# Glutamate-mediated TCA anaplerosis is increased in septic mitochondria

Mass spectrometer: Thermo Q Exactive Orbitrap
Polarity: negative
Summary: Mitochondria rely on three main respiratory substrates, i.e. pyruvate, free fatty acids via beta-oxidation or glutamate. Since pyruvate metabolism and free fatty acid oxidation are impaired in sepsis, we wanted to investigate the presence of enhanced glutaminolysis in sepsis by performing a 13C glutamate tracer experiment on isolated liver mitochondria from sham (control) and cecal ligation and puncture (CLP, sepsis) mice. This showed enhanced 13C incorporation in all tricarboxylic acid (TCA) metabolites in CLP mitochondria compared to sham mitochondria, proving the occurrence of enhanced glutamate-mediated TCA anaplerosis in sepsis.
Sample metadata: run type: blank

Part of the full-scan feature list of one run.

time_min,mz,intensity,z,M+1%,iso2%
31.98,343.297,1.8e5,-,-,-
31.98,655.392,1.7e5,-,-,-
31.98,815.725,1.4e5,1,68,-
31.98,694.482,1.3e5,-,-,-
31.99,241.218,2.5e6,1,16,-
31.99,469.439,2.1e6,1,31,5
31.99,915.793,1.8e5,1,54,-
31.99,213.075,1.6e5,-,-,-
31.99,822.114,1.3e5,-,-,-
31.99,447.352,1.2e5,-,-,-
32.00,416.327,5.9e5,-,-,-
32.00,403.318,1.5e5,-,-,-
32.01,407.312,1.5e5,-,-,-
32.02,327.255,1.9e5,-,-,-
32.02,313.239,1.3e5,-,-,-
32.03,668.595,9.7e5,-,-,-
32.03,346.287,6.8e5,-,-,-
32.03,116.929,4.4e5,-,-,-
32.03,774.536,2.6e5,-,-,-
32.03,844.582,2.5e5,-,-,-
32.03,297.255,2.5e5,-,-,-
32.03,409.345,2.2e5,-,-,-
32.03,721.500,2.1e5,-,-,-
32.03,439.285,1.9e5,-,-,-
32.03,347.271,1.6e5,-,-,-
32.03,173.938,1.3e5,-,-,-
32.03,355.229,1.2e5,-,-,-
32.03,285.272,1.2e5,-,-,-
32.03,826.594,1.2e5,-,-,-
32.04,309.205,1.3e6,1,20,-
32.04,559.478,1.0e6,1,39,-
32.04,673.563,7.7e5,1,49,-
32.04,573.493,7.5e5,1,38,-
32.04,808.511,6.5e5,-,-,-
32.04,229.209,6.1e5,-,-,-
32.04,415.319,3.9e5,-,-,-
32.04,746.512,3.1e5,-,-,-
32.04,631.517,2.4e5,-,-,-
32.04,98.061,2.1e5,-,-,-
32.04,229.207,1.8e5,-,-,-
32.04,761.516,1.7e5,-,-,-
32.04,281.210,1.7e5,-,-,-
32.04,863.596,1.6e5,-,-,-
32.04,325.312,1.5e5,-,-,-
32.04,714.507,1.4e5,-,-,-
32.04,888.608,1.4e5,-,-,-
32.04,294.136,1.2e5,-,-,-
32.04,801.709,1.2e5,-,-,-
32.05,771.517,6.5e5,1,46,-
32.05,697.439,2.7e5,1,54,-
32.05,767.541,2.0e5,-,-,-
32.05,554.492,1.9e5,-,-,-
32.05,455.412,1.9e5,-,-,-
32.07,455.387,2.0e5,-,-,-
32.07,391.209,2.0e5,-,-,-
32.07,227.210,1.2e5,-,-,-
32.07,213.079,2.2e6,-,-,-
32.07,367.359,3.1e5,-,-,-
32.07,507.382,3.1e5,-,-,-
32.07,393.295,2.9e5,-,-,-
32.07,440.340,2.7e5,-,-,-
32.07,582.523,2.0e5,-,-,-
32.07,616.507,1.4e5,-,-,-
32.07,394.264,1.1e5,-,-,-
32.08,346.287,7.8e5,1,12,-
32.08,450.279,4.7e5,-,-,-
32.08,530.467,1.7e5,-,-,-
32.08,612.533,1.6e5,-,-,-
32.08,499.449,1.5e5,-,-,-
32.09,463.329,2.6e6,-,-,-
32.09,773.533,4.6e5,-,-,-
32.09,345.243,2.7e5,-,-,-
32.09,413.295,2.5e5,-,-,-
32.09,355.286,2.1e5,-,-,-
32.09,226.182,1.9e5,-,-,-
32.09,452.276,1.7e5,-,-,-
32.10,448.319,1.6e6,1,27,-
32.10,424.275,4.6e5,1,20,29
32.10,760.513,3.8e5,-,-,-
32.10,347.281,2.0e5,-,-,-
32.10,187.098,1.8e5,-,-,-
32.10,583.543,1.6e5,-,-,-
32.10,329.282,1.4e5,-,-,-
32.10,394.290,1.4e5,-,-,-
32.10,519.392,1.2e5,-,-,-
32.11,506.380,2.0e6,-,-,-
32.11,469.403,7.0e5,1,33,-
32.11,198.187,2.1e5,-,-,-
32.11,642.543,1.7e5,-,-,-
32.11,413.272,1.3e5,-,-,-
32.12,415.355,1.7e6,1,24,-
32.12,339.302,9.3e5,1,24,-
32.12,459.328,3.5e5,-,-,-
32.12,355.334,2.0e5,-,-,-
32.12,785.516,1.8e5,-,-,-
32.13,214.071,9.0e5,-,-,-
32.13,391.310,2.7e5,-,-,-
32.13,465.326,1.7e5,-,-,-
32.13,407.311,1.6e5,-,-,-
32.13,433.337,1.3e5,-,-,-
32.15,445.355,2.0e6,1,21,-
32.15,346.287,7.8e5,-,-,-
32.15,213.075,1.7e5,-,-,-
32.15,483.329,1.5e5,-,-,-
32.15,650.548,1.5e5,-,-,-
32.15,115.077,1.1e5,-,-,-
32.15,408.397,1.1e5,-,-,-
32.16,403.308,7.8e5,1,22,-
32.16,464.333,6.2e5,-,-,-
32.16,502.447,4.4e5,1,19,-
32.16,669.599,4.2e5,-,-,-
32.16,558.450,3.0e5,1,33,-
32.16,393.296,2.8e5,-,-,-
32.16,605.465,2.6e5,-,-,-
32.16,460.331,1.4e5,-,-,-
32.16,882.517,1.3e5,-,-,-
32.17,397.334,2.2e5,-,-,-
32.17,857.515,1.6e5,-,-,-
32.17,705.552,1.3e5,-,-,-
32.18,301.218,7.8e5,1,21,-
32.18,528.476,4.0e5,1,33,-
32.18,525.465,1.7e5,-,-,-
32.18,554.455,1.5e5,-,-,-
32.19,494.434,1.1e5,-,-,-
32.20,881.514,2.4e5,-,-,-
32.21,393.296,2.3e5,-,-,-
32.22,457.402,1.5e6,1,27,4
32.22,631.477,5.1e5,1,47,-
32.22,433.358,3.8e5,1,29,33
32.22,381.206,3.5e5,-,-,-
32.22,397.381,3.0e5,1,27,-
32.22,645.493,2.4e5,1,41,-
32.22,526.460,2.2e5,-,-,-
32.22,745.562,2.0e5,1,55,73
32.22,443.387,1.9e5,-,-,-
32.23,355.297,1.6e6,1,20,-
32.23,86.061,1.3e5,-,-,-
32.24,277.218,1.5e6,1,21,-
32.24,325.276,2.0e5,-,-,-
32.24,489.392,1.1e5,-,-,-
32.25,337.287,1.1e5,-,-,-
32.26,473.284,2.5e6,1,28,5
32.26,297.244,6.2e5,1,17,-
32.26,327.302,1.8e5,-,-,-
32.27,485.434,1.6e5,-,-,-
32.30,509.395,4.3e5,1,28,-
32.31,773.679,6.1e5,1,51,13
32.31,213.075,1.5e5,-,-,-
32.32,125.097,7.7e5,1,11,-
32.32,759.664,7.1e5,1,51,12
32.32,537.395,1.3e5,-,-,-
32.32,212.081,1.1e5,-,-,-
32.33,873.747,7.1e5,1,70,22
32.33,831.702,3.0e5,1,62,-
32.33,352.286,2.2e5,-,-,-
32.34,455.387,2.0e5,1,31,-
32.34,443.329,1.2e5,-,-,-
32.35,386.235,1.1e5,-,-,-
32.36,212.070,1.5e5,-,-,-
32.36,499.428,1.3e5,-,-,-
32.37,842.589,1.5e6,-,-,-
32.37,501.444,1.3e6,-,-,-
32.37,383.176,8.9e5,1,14,13
32.37,323.154,6.3e5,1,9,11
32.37,820.596,3.6e5,-,-,-
32.37,838.557,2.7e5,-,-,-
32.39,841.576,9.8e5,-,-,-
32.39,346.287,4.7e5,-,-,-
32.40,393.296,1.9e5,-,-,-
32.40,837.537,1.3e5,-,-,-
32.40,384.180,1.2e5,-,-,-
32.41,223.083,1.2e5,-,-,-
32.42,527.481,2.7e5,-,-,-
32.43,835.531,8.7e5,1,51,-
32.45,346.287,5.7e5,-,-,-
32.45,489.279,1.5e5,-,-,-
32.46,393.295,1.7e5,-,-,-
32.47,487.413,3.2e5,1,33,-
32.48,517.460,1.5e5,-,-,-
32.52,267.245,2.6e5,-,-,-
32.52,387.324,2.1e5,-,-,-
32.54,346.287,5.9e5,-,-,-
32.54,341.271,1.1e5,-,-,-
32.55,481.332,4.3e5,-,-,-
32.55,637.419,1.1e5,-,-,-
32.56,416.327,6.0e5,1,24,-
32.56,865.576,1.6e5,-,-,-
32.56,608.502,1.2e5,-,-,-
32.57,818.590,2.5e6,1,49,-
32.57,824.578,5.4e5,-,-,-
32.57,469.403,2.0e5,1,29,-
32.57,800.579,1.8e5,-,-,-
32.57,822.563,1.7e5,-,-,-
32.57,531.439,1.3e5,-,-,-
32.57,869.607,1.2e5,-,-,-
32.60,428.318,1.5e5,-,-,-
32.61,213.075,1.7e5,-,-,-
32.62,393.296,1.7e5,-,-,-
32.63,413.376,2.4e5,1,34,-
32.63,541.496,1.5e5,-,-,-
32.64,457.402,1.2e6,1,33,-
32.64,682.574,3.4e5,1,48,-
32.64,433.358,1.6e5,-,-,-
32.64,349.242,1.2e5,-,-,-
32.64,622.517,1.1e5,-,-,-
32.65,844.603,4.3e5,-,-,-
32.65,549.403,1.6e5,-,-,-
32.65,397.381,1.5e5,-,-,-
32.66,943.368,1.4e5,1,67,-
32.66,804.104,1.2e5,-,-,-
32.67,817.577,1.9e6,-,-,-
32.67,867.591,3.3e5,-,-,-
32.67,814.558,2.7e5,-,-,-
32.69,335.221,3.1e5,-,-,-
32.70,864.572,3.1e5,-,-,-
32.70,585.494,1.4e5,-,-,-
32.70,323.221,1.4e5,-,-,-
32.70,826.594,1.4e5,-,-,-
32.70,90.734,1.3e5,-,-,-
32.70,212.081,1.2e5,-,-,-
32.71,866.588,5.3e5,-,-,-
32.72,407.311,1.3e5,-,-,-
32.74,840.573,1.9e6,-,-,-
32.74,455.423,1.5e5,-,-,-
32.75,845.607,2.5e5,-,-,-
32.76,346.287,5.7e5,-,-,-
32.80,569.455,2.0e5,-,-,-
32.80,893.151,2.0e5,-,-,-
32.81,321.292,5.9e5,1,22,-
32.83,402.314,1.5e6,1,27,-
32.83,369.277,6.9e5,1,21,-
32.83,346.287,6.4e5,-,-,-
32.84,462.335,5.4e5,1,28,-
32.86,863.558,1.9e5,-,-,-
32.86,302.221,1.3e5,-,-,-
32.86,558.450,1.2e5,-,-,-
32.88,452.412,2.9e5,1,43,-
32.89,301.218,5.5e5,-,-,-
32.91,297.281,1.9e5,-,-,-
32.91,821.114,1.8e5,-,-,-
32.92,690.579,1.4e5,1,52,-
32.93,223.029,4.1e5,-,-,-
32.94,843.592,7.9e5,-,-,-
32.94,239.060,3.2e5,-,-,-
32.94,718.314,1.3e5,-,-,-
32.95,761.580,2.0e6,-,-,-
32.95,487.413,5.3e5,-,-,-
32.96,821.532,1.6e5,-,-,-
32.96,839.561,1.5e5,-,-,-
32.96,353.307,1.2e5,-,-,-
32.97,311.296,2.1e6,1,21,-
32.97,526.460,3.0e5,1,35,-
32.97,407.312,1.4e5,-,-,-
32.98,323.221,3.3e5,-,-,-
32.98,455.387,2.0e5,1,30,-
32.99,336.328,6.2e5,-,-,-
32.99,165.041,3.2e5,-,-,-
32.99,558.487,1.7e5,-,-,-
32.99,488.417,1.6e5,-,-,-
33.00,731.066,1.7e5,-,-,-
33.00,587.509,1.3e5,1,55,-
33.00,573.494,1.1e5,-,-,-
33.02,570.523,2.0e5,-,-,-
33.03,795.516,2.6e5,-,-,-
33.03,763.585,2.3e5,-,-,-
33.03,791.562,1.3e5,-,-,-
33.03,393.296,1.2e5,-,-,-
33.03,407.310,1.2e5,-,-,-
33.03,212.081,1.2e5,-,-,-
33.04,346.287,5.2e5,-,-,-
33.04,396.349,4.9e5,-,-,-
33.04,337.331,1.8e5,-,-,-
33.04,341.270,1.5e5,-,-,-
33.05,883.530,1.5e6,1,57,-
33.05,859.531,7.0e5,1,56,-
33.05,863.559,1.7e5,-,-,-
33.07,861.546,1.4e6,-,-,-
33.07,554.528,1.3e5,-,-,-
33.10,393.295,1.6e5,-,-,-
33.10,149.010,1.5e5,-,-,-
33.10,351.291,1.2e5,-,-,-
33.10,796.518,1.2e5,-,-,-
33.11,413.376,3.3e5,1,25,-
33.11,508.351,2.7e5,-,-,-
33.11,469.403,2.1e5,1,34,-
33.11,396.219,1.6e5,-,-,-
33.11,313.079,1.3e5,-,-,-
33.12,772.520,2.7e5,-,-,-
33.13,745.501,4.3e5,-,-,-
33.14,397.353,1.4e5,-,-,-
33.14,895.149,1.3e5,-,-,-
33.15,301.218,5.0e5,1,26,-
33.15,403.265,1.1e5,-,-,-
33.16,303.234,3.3e5,1,27,-
33.18,862.549,6.5e5,-,-,-
33.18,788.531,1.3e5,-,-,-
33.19,279.234,2.3e6,-,-,-
33.19,596.538,1.3e6,-,-,-
33.19,862.593,3.5e5,1,51,-
33.19,803.104,1.6e5,-,-,-
33.20,351.234,2.2e5,1,29,-
33.20,769.501,1.2e5,-,-,-
33.22,597.542,5.4e5,1,18,-
33.22,459.382,1.2e5,-,-,-
33.23,346.287,5.6e5,-,-,-
33.23,599.512,1.5e5,-,-,-
33.24,894.152,1.6e5,-,-,-
33.25,353.343,2.2e5,-,-,-
33.26,844.583,2.5e5,-,-,-
33.26,295.265,1.5e5,-,-,-
33.26,953.116,1.2e5,-,-,-
33.27,747.517,2.2e6,1,40,-
33.27,786.527,1.6e6,-,-,-
33.27,857.515,1.1e6,-,-,-
33.27,833.515,5.4e5,1,50,-
33.27,611.509,2.4e5,-,-,-
33.27,888.553,2.1e5,-,-,-
33.27,98.398,1.9e5,-,-,-
33.27,793.577,1.7e5,-,-,-
33.27,743.138,1.4e5,-,-,-
33.27,834.562,1.2e5,-,-,-
33.28,361.237,5.9e5,1,20,-
33.28,625.524,1.7e5,1,37,-
33.28,213.075,1.7e5,-,-,-
33.29,725.593,1.7e5,1,48,-
33.29,572.493,1.1e5,-,-,-
33.30,365.343,1.4e6,1,28,4
33.30,887.551,9.6e5,-,-,-
33.30,407.312,1.2e5,-,-,-
33.30,858.518,5.5e5,-,-,-
33.31,279.227,1.5e5,-,-,-
33.31,395.365,1.4e5,-,-,-
33.32,888.608,1.1e5,-,-,-
33.33,787.530,7.6e5,-,-,-
33.33,967.546,1.5e5,-,-,-
33.34,789.611,2.7e5,-,-,-
33.34,749.523,2.2e5,-,-,-
33.36,433.358,3.9e5,-,-,-
33.37,812.532,5.1e5,-,-,-
33.37,397.381,3.4e5,1,21,-
33.37,650.512,1.4e5,-,-,-
33.37,279.244,1.2e5,-,-,-
33.38,457.402,2.2e6,1,28,5
33.38,379.370,1.8e5,-,-,-
33.38,393.296,1.5e5,-,-,-
33.38,267.245,1.4e5,-,-,-
33.39,526.460,6.4e5,1,34,-
33.39,790.558,2.2e5,-,-,-
33.39,371.329,1.6e5,-,-,-
33.39,434.361,1.2e5,-,-,-
33.40,868.604,2.0e5,-,-,-
33.41,811.530,2.0e6,-,-,-
33.41,346.287,5.4e5,-,-,-
33.41,698.286,2.0e5,1,37,-
33.41,435.355,1.3e5,-,-,-
33.41,671.268,1.3e5,-,-,-
33.42,695.312,2.6e6,1,40,10
33.42,845.586,1.6e5,-,-,-
33.42,90.062,1.2e5,-,-,-
33.43,355.297,2.6e6,1,20,-
33.43,414.303,1.1e5,-,-,-
33.44,790.614,1.7e5,-,-,-
33.45,443.387,5.2e5,1,25,-
33.45,647.537,3.0e5,1,48,-
33.47,792.574,3.2e5,-,-,-
33.47,299.271,2.3e5,-,-,-
33.48,393.295,1.5e5,-,-,-
33.49,213.075,1.7e5,-,-,-
33.49,485.398,1.3e5,-,-,-
33.50,863.554,1.2e5,-,-,-
33.51,596.575,6.8e5,1,39,-
33.51,346.287,5.5e5,-,-,-
33.51,407.312,1.4e5,-,-,-
33.60,573.523,1.6e5,-,-,-
33.60,369.302,1.3e5,-,-,-
33.60,473.402,2.2e5,-,-,-
33.61,339.234,2.0e5,-,-,-
33.61,608.502,2.0e5,1,44,-
33.62,762.583,8.9e5,-,-,-
33.62,346.287,6.6e5,-,-,-
33.62,393.296,1.5e5,-,-,-
33.64,455.423,3.5e5,1,29,-
33.64,486.429,1.2e5,-,-,-
33.65,267.234,9.8e5,1,20,-
33.65,825.582,2.8e5,-,-,-
33.65,528.476,2.3e5,1,36,-
33.65,405.224,2.1e5,1,34,-
33.66,815.561,1.5e5,-,-,-
33.69,239.060,2.8e5,-,-,-
33.69,517.460,1.4e5,-,-,-
33.70,598.518,7.6e5,-,-,-
33.70,393.295,1.4e5,-,-,-
33.71,346.287,5.8e5,-,-,-
33.71,223.029,3.6e5,-,-,-
33.71,407.312,1.4e5,-,-,-
33.72,455.387,1.5e5,-,-,-
33.72,586.518,1.2e5,-,-,-
33.73,491.361,2.0e5,-,-,-
33.73,114.093,1.9e5,-,-,-
33.75,393.296,1.8e5,-,-,-
